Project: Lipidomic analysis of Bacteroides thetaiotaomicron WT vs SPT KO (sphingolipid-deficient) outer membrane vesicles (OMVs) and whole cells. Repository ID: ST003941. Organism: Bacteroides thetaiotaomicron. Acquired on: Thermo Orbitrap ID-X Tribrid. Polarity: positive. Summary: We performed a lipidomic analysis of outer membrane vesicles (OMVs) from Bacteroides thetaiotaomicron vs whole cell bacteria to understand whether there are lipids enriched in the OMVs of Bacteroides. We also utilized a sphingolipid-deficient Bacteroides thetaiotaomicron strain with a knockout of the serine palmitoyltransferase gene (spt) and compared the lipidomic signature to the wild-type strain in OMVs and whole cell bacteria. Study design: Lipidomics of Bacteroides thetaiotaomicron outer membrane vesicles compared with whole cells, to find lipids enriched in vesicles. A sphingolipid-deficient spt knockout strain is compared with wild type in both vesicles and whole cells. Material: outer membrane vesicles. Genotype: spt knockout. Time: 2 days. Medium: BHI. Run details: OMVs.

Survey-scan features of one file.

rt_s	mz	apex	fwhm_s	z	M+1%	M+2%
37	568.274	4.7e5	2	-	-	-
37	610.320	4.7e5	2	1	37	-
37	490.286	4.6e5	1	-	-	-
37	703.339	4.6e5	2	-	-	-
37	546.770	4.3e5	2	2	64	-
37	440.214	4.3e5	2	-	-	-
37	646.318	4.0e5	2	-	-	-
37	510.329	3.9e5	2	-	-	-
37	553.802	3.8e5	1	2	53	-
37	312.192	3.8e5	2	-	-	-
37	282.142	3.7e5	2	-	-	-
37	464.248	3.7e5	2	-	-	-
37	543.277	3.5e5	2	-	-	-
37	449.237	3.5e5	2	-	-	-
38	520.333	2.0e6	2	1	22	-
38	564.359	1.6e6	2	1	21	-
38	608.385	5.8e5	2	1	26	-
143	246.206	4.3e5	29	-	-	-
144	278.233	3.7e5	29	-	-	-
161	245.128	2.4e6	4	1	15	1
161	267.110	1.2e6	7	1	16	1
165	306.264	3.9e5	9	1	16	-
165	274.238	3.9e5	14	-	-	-
174	566.312	7.8e5	3	2	60	-
174	306.264	5.2e5	4	1	17	-
175	274.238	3.9e5	5	1	14	-
180	553.334	5.0e5	4	1	26	5
184	320.280	8.0e5	4	1	18	2
184	288.253	5.3e5	5	1	17	-
188	309.227	5.7e5	6	1	18	-
188	657.397	1.1e6	3	1	33	7
193	450.234	1.6e6	2	1	22	3
193	433.207	6.6e5	2	1	20	3
193	542.806	4.9e5	2	2	57	-
194	688.373	5.4e5	5	2	79	-
194	609.361	3.6e5	2	1	30	6
196	486.327	6.3e5	2	1	23	4
196	334.295	1.1e6	3	1	20	2
197	302.269	5.2e5	3	1	18	-
197	530.354	1.2e6	2	1	26	4
197	283.142	3.7e5	2	1	15	-
197	261.160	3.5e5	2	1	12	-
198	731.858	5.1e5	2	2	95	-
198	574.380	1.4e6	3	1	26	6
198	776.425	4.4e5	2	2	78	-
198	542.354	3.9e5	2	1	28	6
199	618.406	1.4e6	2	1	28	6
199	586.380	3.6e5	3	1	33	20
199	503.772	4.8e5	2	2	53	-
200	662.432	1.2e6	2	1	32	7
200	317.126	1.0e6	2	1	16	-
200	295.144	5.8e5	2	1	18	-
201	706.459	9.9e5	3	1	35	10
201	966.530	7.9e5	2	1	60	16
201	750.485	5.7e5	2	1	36	10
202	268.188	6.6e5	4	1	14	-
202	384.296	6.0e5	4	1	19	-
203	367.269	7.0e5	4	1	19	2
203	552.265	5.0e5	3	1	24	6
204	717.388	1.2e6	2	2	81	-
206	348.311	7.9e5	3	1	19	2
207	666.333	9.9e5	2	1	31	8
208	246.243	8.9e5	3	1	14	-
208	652.867	6.6e5	2	2	66	-
209	638.302	1.0e6	2	1	32	7
211	500.343	4.4e5	4	1	25	4
212	226.180	2.1e6	3	1	14	-
212	266.173	7.3e5	3	1	13	-
212	313.120	4.3e6	2	1	19	1
212	339.157	4.4e5	3	1	23	-
213	282.204	6.0e6	2	1	13	-
213	279.093	9.2e5	2	1	15	-
213	442.338	8.4e5	3	1	28	4
213	427.267	4.8e5	3	1	26	-
213	243.196	4.7e5	3	1	21	-
213	880.955	3.6e5	2	2	77	-
213	850.991	1.0e7	2	2	93	-
213	859.504	5.7e6	2	2	91	-
213	228.196	2.9e6	3	1	16	-
213	861.981	2.3e6	2	2	97	-
213	250.178	1.9e6	3	1	15	-
213	872.972	7.9e5	2	2	103	-
213	869.964	4.1e5	2	2	133	-
214	362.327	1.2e6	2	1	24	-
214	241.141	5.4e5	4	1	14	-
214	724.339	1.7e6	2	1	33	11
214	383.183	7.7e5	2	1	19	-
214	378.228	4.6e5	2	1	20	-
215	422.254	5.3e5	2	1	19	-
217	466.280	5.2e5	2	1	23	4
217	343.188	1.9e6	2	1	14	2
217	365.170	6.4e5	2	1	14	-
217	437.194	7.1e5	2	1	23	-
217	415.212	4.1e5	2	1	27	-
218	316.188	6.0e6	2	1	18	1
218	276.196	3.9e6	2	1	20	2
218	234.185	1.8e6	2	1	17	-
218	810.376	1.2e6	2	1	43	13
218	558.385	5.4e5	3	1	29	5
219	327.008	1.3e6	2	1	10	97
219	251.000	6.8e5	2	1	5	65
219	331.002	4.1e5	2	1	13	10
220	415.212	2.8e6	2	1	26	4
220	500.380	6.2e5	3	1	31	4
220	473.265	4.3e5	2	1	32	-
221	376.342	9.5e5	2	1	21	-
221	427.267	5.1e5	3	1	21	-
221	311.185	3.6e5	2	1	16	-
221	301.199	6.7e5	2	1	15	-
221	455.262	5.8e5	7	1	23	4
221	390.358	5.1e5	2	1	18	-
221	896.413	9.1e5	2	1	42	14
223	295.190	4.1e5	2	1	14	-
223	308.220	4.5e5	2	1	14	-
223	317.172	7.1e5	2	1	20	-
224	277.180	9.4e5	2	1	16	-
224	453.188	3.8e5	2	1	16	-
224	484.348	3.5e5	2	-	-	-
224	415.212	2.6e8	2	1	27	4
224	473.265	4.6e7	2	1	28	4
224	432.238	4.5e7	2	1	25	3
224	437.194	1.3e7	2	1	25	3
224	846.442	1.1e7	2	1	54	19
224	281.138	5.6e6	2	1	19	-
224	397.201	2.8e6	2	1	25	4
224	295.118	2.6e6	2	1	14	-
224	851.398	2.4e6	2	1	60	14
224	453.168	1.6e6	2	1	23	-
224	616.427	1.4e6	2	1	27	13
224	446.254	1.1e6	2	1	32	-
224	982.448	7.9e5	2	1	48	27
224	460.270	5.6e5	2	1	43	-
224	488.301	3.7e5	2	1	38	-
225	274.274	2.1e7	2	1	17	1
225	401.185	1.6e6	2	1	16	-
225	449.149	8.1e5	2	-	-	-
226	483.257	6.9e5	4	-	-	-
226	367.188	4.7e5	2	1	20	-
226	419.241	4.8e5	2	1	24	-
226	494.405	4.2e5	2	1	30	-
226	538.432	3.8e5	2	1	20	-
226	558.421	5.8e5	3	1	30	6
226	353.230	3.7e5	2	1	20	-
227	230.248	5.4e5	2	1	12	-
227	307.248	5.2e5	3	1	17	-
227	478.265	4.1e5	2	1	25	-
228	516.208	3.8e5	4	1	27	8
228	288.290	7.9e7	2	1	19	1
228	851.398	9.7e5	3	1	53	19
228	552.411	6.0e5	2	1	25	-
228	239.162	4.7e5	2	1	15	-
228	310.235	4.1e5	2	-	-	-
228	437.194	1.4e7	7	1	26	-
228	376.306	9.2e5	2	1	21	-
228	420.332	8.3e5	2	1	28	-
228	464.358	7.7e5	2	1	29	-
228	508.384	6.9e5	2	1	31	-
228	372.347	5.9e5	3	1	31	-
228	510.400	4.5e5	2	1	28	-
228	466.374	3.7e5	2	1	20	-
229	453.168	1.2e6	6	1	25	3
229	554.426	3.6e5	2	1	19	-
229	586.279	6.3e5	2	2	54	-
230	674.469	4.3e5	3	1	36	7
230	230.248	4.0e5	2	-	-	-
230	300.290	7.4e6	2	1	19	1
230	463.137	8.9e5	2	1	23	-
230	458.181	6.0e5	2	1	26	-
230	441.154	4.1e5	2	1	23	-
231	327.078	3.8e6	2	1	17	1
231	244.263	2.9e6	2	1	15	-
231	288.290	6.8e7	2	1	19	1
231	473.265	1.1e6	2	1	25	-
231	629.297	8.4e5	2	2	58	-
231	332.316	8.4e5	2	1	19	-
231	432.238	6.8e5	2	1	26	-
231	269.172	6.0e5	2	1	13	5
231	656.400	5.7e5	2	1	31	-
231	612.374	4.1e5	2	1	39	-
231	354.285	3.8e5	2	1	24	-
232	744.453	6.2e5	2	1	43	9
232	788.479	5.6e5	2	1	39	14
232	700.427	5.3e5	2	1	43	10
232	832.506	4.2e5	2	1	46	-
232	387.193	4.7e6	2	1	21	2
232	409.175	2.6e6	2	1	20	-
232	851.398	1.1e6	3	1	53	15
232	823.379	7.0e5	2	1	47	14
232	616.463	6.5e5	2	1	32	7
232	439.200	4.7e5	7	-	-	-
232	272.258	4.5e5	2	1	17	-
232	445.246	3.7e5	2	-	-	-
232	491.309	3.7e5	2	2	62	-
232	876.531	3.5e5	2	1	39	18
232	304.300	1.3e6	2	1	23	-
233	430.888	1.7e7	2	1	9	81
233	428.891	8.5e6	2	1	10	-
233	452.870	7.2e6	2	1	9	80
233	434.882	5.8e6	2	1	10	25
233	450.873	3.7e6	2	1	10	-
233	456.864	2.4e6	2	1	11	23
233	320.919	1.2e6	2	-	-	-
233	318.922	9.7e5	2	1	6	-
233	882.752	5.9e5	2	1	21	104
233	322.916	5.1e5	2	1	9	26
233	886.746	4.2e5	2	1	19	54
233	464.358	3.5e5	2	1	31	-
233	672.315	7.3e5	2	2	63	-
234	382.316	5.6e5	2	1	21	-
235	286.274	5.3e5	3	1	18	-
235	343.296	1.8e6	2	1	21	2
235	240.232	1.1e6	2	1	15	-
235	365.278	1.1e6	2	1	21	-
235	304.285	3.4e6	2	1	18	1
235	420.332	7.0e5	2	1	19	-
235	369.183	3.8e5	2	1	20	-
236	235.169	7.7e5	2	1	14	-
236	249.183	7.6e5	2	1	16	-
236	715.334	4.7e5	2	2	79	-
237	299.162	7.2e5	2	1	23	-
237	331.188	4.7e5	2	1	17	-
237	277.180	4.3e5	2	1	17	-
238	398.226	9.4e5	2	1	18	-
238	758.352	4.9e5	2	2	63	-
238	302.305	7.4e7	2	1	20	2
238	346.332	6.6e5	2	1	21	-
238	674.505	4.6e5	3	1	36	7
238	256.300	4.0e5	2	1	21	-
239	337.075	5.6e5	2	-	-	-
239	223.064	4.1e5	2	1	8	-
240	449.149	1.4e6	2	1	21	3
240	311.126	3.7e5	2	1	11	-
240	301.141	3.1e6	2	1	17	-
240	279.159	1.6e6	2	1	17	-
240	284.222	6.4e5	6	1	17	-
240	525.180	4.1e5	2	1	26	-
240	334.310	3.5e5	2	1	26	-
241	441.282	4.0e5	4	1	23	-
241	258.279	2.6e6	2	1	17	1
242	440.358	3.6e5	2	1	24	-
242	344.316	1.2e6	2	1	18	-
243	316.321	2.3e7	3	1	21	2
245	328.321	1.5e7	2	1	22	2
245	350.267	5.1e5	2	1	19	-
245	352.321	4.3e5	4	1	19	-
245	285.242	3.9e5	2	1	20	-
246	324.251	4.3e5	2	1	17	-
246	383.204	4.0e5	2	1	16	-
247	316.321	2.5e7	2	1	21	2
247	403.280	3.7e5	2	1	26	-
247	284.295	7.6e5	3	1	20	-
248	355.224	4.1e5	2	1	16	-
248	332.331	1.2e6	2	1	23	4
248	371.241	6.0e5	2	1	20	-
249	285.206	7.5e5	6	1	18	-
250	267.195	3.7e5	6	-	-	-
250	399.250	7.2e7	2	1	20	3
250	457.304	3.5e6	2	1	21	3
250	299.162	3.2e6	2	1	14	1
250	421.233	1.6e6	2	1	18	-
250	272.295	1.0e6	3	1	17	-
250	300.290	4.2e5	2	1	20	-
251	310.238	1.1e6	2	1	17	-
254	357.147	4.8e5	3	1	19	5
254	415.183	3.6e5	3	1	19	-
254	332.316	9.1e5	2	1	19	3
255	354.337	3.3e6	6	1	24	2
255	342.337	1.7e6	2	1	21	3
255	371.327	1.2e6	2	1	21	-
255	393.309	6.3e5	2	1	21	-
255	268.263	5.2e5	2	1	21	-
257	653.406	3.8e5	2	2	61	-
258	425.215	4.3e7	2	1	22	3
258	403.233	2.4e7	2	1	23	3
258	329.160	8.8e6	2	1	14	-
258	361.222	4.2e6	2	1	20	3
258	273.097	3.1e6	2	1	13	-
258	441.189	1.5e6	2	1	22	10
258	374.363	1.5e6	2	1	23	-
258	217.034	1.5e6	2	1	10	-
258	213.076	1.2e6	2	1	10	-
258	269.138	7.0e5	2	1	13	-
258	609.380	6.0e5	2	2	63	-
258	631.393	4.9e5	2	2	74	-
258	330.337	2.5e8	2	1	23	2
258	827.440	7.5e6	2	1	48	14
258	284.331	3.4e6	2	1	20	2
258	259.154	1.3e6	2	1	17	-
258	565.353	1.1e6	2	2	51	-
258	461.286	9.1e5	2	1	32	-
258	587.367	7.4e5	2	2	75	-
258	754.544	6.3e5	2	1	44	-
258	488.358	4.1e5	5	1	28	-
258	532.384	4.0e5	2	-	-	-
258	444.332	3.5e5	3	1	32	-
258	417.296	5.1e6	2	1	21	-
258	439.278	9.4e5	2	1	27	-
258	543.340	7.6e5	3	2	62	-
258	312.253	6.0e5	2	-	-	-
258	455.243	5.1e5	3	1	26	-
258	523.230	4.9e5	2	-	-	-
258	1024.620	3.7e5	2	1	58	-
259	399.285	2.0e6	2	1	20	-
259	521.327	6.5e5	2	2	84	-
259	499.314	5.4e5	3	2	57	-
259	936.568	5.0e5	3	1	51	16
259	980.594	4.7e5	2	1	58	-
260	848.516	5.9e5	3	1	49	15
260	892.542	5.3e5	3	1	54	21
260	804.490	5.7e5	3	1	46	11
260	760.463	4.5e5	3	1	49	13
261	716.437	3.7e5	3	1	46	11
263	286.310	9.0e6	2	1	20	1
265	372.347	1.3e6	2	1	22	3
266	294.240	3.5e5	4	1	13	-
268	371.163	5.3e5	2	1	16	4
268	349.181	3.7e5	2	1	18	-
268	429.198	3.6e5	2	1	23	-
268	356.352	5.0e7	3	1	24	3
268	344.352	2.6e6	3	1	21	3
268	346.332	8.0e5	3	1	21	-
270	326.269	2.8e6	3	1	19	1
270	331.224	2.1e6	3	1	18	2
270	469.259	5.1e5	2	1	19	-
270	854.584	3.6e5	3	1	50	14
271	431.312	6.5e6	2	1	23	3
271	413.301	2.0e6	2	1	25	3
271	766.531	1.1e6	3	1	43	11
271	453.294	1.1e6	3	1	25	3
271	810.558	6.4e5	3	1	48	15
271	537.246	4.2e5	3	1	23	-
271	370.295	1.1e7	3	1	24	2
271	678.479	2.1e6	3	1	40	8
271	722.505	1.5e6	3	1	39	11
271	590.427	4.1e6	3	1	34	7
271	634.453	2.7e6	3	1	38	8
271	227.128	2.4e6	3	1	14	-
271	438.343	1.6e6	3	1	26	3
271	353.269	7.7e5	3	1	20	-
271	375.251	6.4e5	3	1	25	-
272	458.348	2.9e7	3	1	28	4
272	414.322	1.9e7	3	1	26	3
272	502.374	1.6e7	3	1	30	5
272	397.295	9.5e6	3	1	24	3
272	546.400	7.2e6	3	1	34	6
272	441.321	5.0e6	3	1	25	4
272	482.369	2.1e6	3	1	26	4
272	271.154	1.8e6	3	1	13	-
272	485.348	5.8e5	3	1	30	7
272	419.277	4.7e5	3	1	23	-
272	526.395	1.9e6	3	1	28	5
273	570.422	1.6e6	3	1	29	6
273	614.448	1.1e6	2	1	30	5
273	658.474	5.9e5	3	1	38	9
273	312.326	2.2e6	3	1	22	2
280	531.274	7.4e5	2	1	34	-
280	644.495	5.3e5	5	1	36	7
280	600.468	7.1e5	6	-	-	-
283	384.311	4.1e5	4	1	22	-
284	512.416	2.0e6	3	1	28	4
284	556.442	1.2e6	3	1	29	5
284	428.337	5.1e5	4	1	25	-
284	468.390	2.4e6	3	1	25	4
284	424.364	1.9e6	6	1	22	3
284	531.274	1.0e6	2	1	29	7
284	363.311	9.8e5	2	1	22	-
284	407.337	8.3e5	2	1	25	4
284	380.337	6.2e5	3	1	22	-
284	319.284	5.2e5	2	1	18	-
286	295.224	1.4e6	2	1	18	-
286	379.177	4.2e5	3	1	20	-
286	317.206	4.1e5	3	1	15	-
286	371.211	4.0e5	3	1	20	-
286	357.195	3.6e5	3	1	19	-
286	399.358	7.7e5	2	1	24	4
286	421.340	4.6e5	2	1	24	-
288	408.332	1.2e6	3	1	21	2
288	452.358	7.8e6	3	1	26	3
289	496.384	6.9e6	2	1	29	4
289	358.368	6.5e6	3	1	25	2
289	540.411	4.8e6	3	1	30	5
289	584.437	3.4e6	2	1	31	6
289	628.463	2.2e6	3	1	33	7
289	672.489	1.3e6	2	1	34	8
289	716.516	5.7e5	3	1	44	11
296	420.332	4.8e5	2	1	23	-
297	702.537	6.2e5	3	1	38	7
297	658.510	9.2e5	3	1	32	8
298	614.484	1.2e6	3	1	33	8
298	570.458	1.7e6	3	1	30	6
298	482.405	4.2e6	3	1	26	4
298	526.431	2.5e6	3	1	30	5
299	438.379	4.6e6	3	1	25	3
299	394.353	1.5e6	3	1	22	3
299	377.326	9.7e5	2	1	20	2
299	421.353	4.5e5	3	1	23	-
300	309.240	2.0e6	2	1	17	1
300	393.193	4.9e5	3	1	20	-
300	385.226	4.5e5	3	1	17	-
300	331.222	4.3e5	3	1	17	-
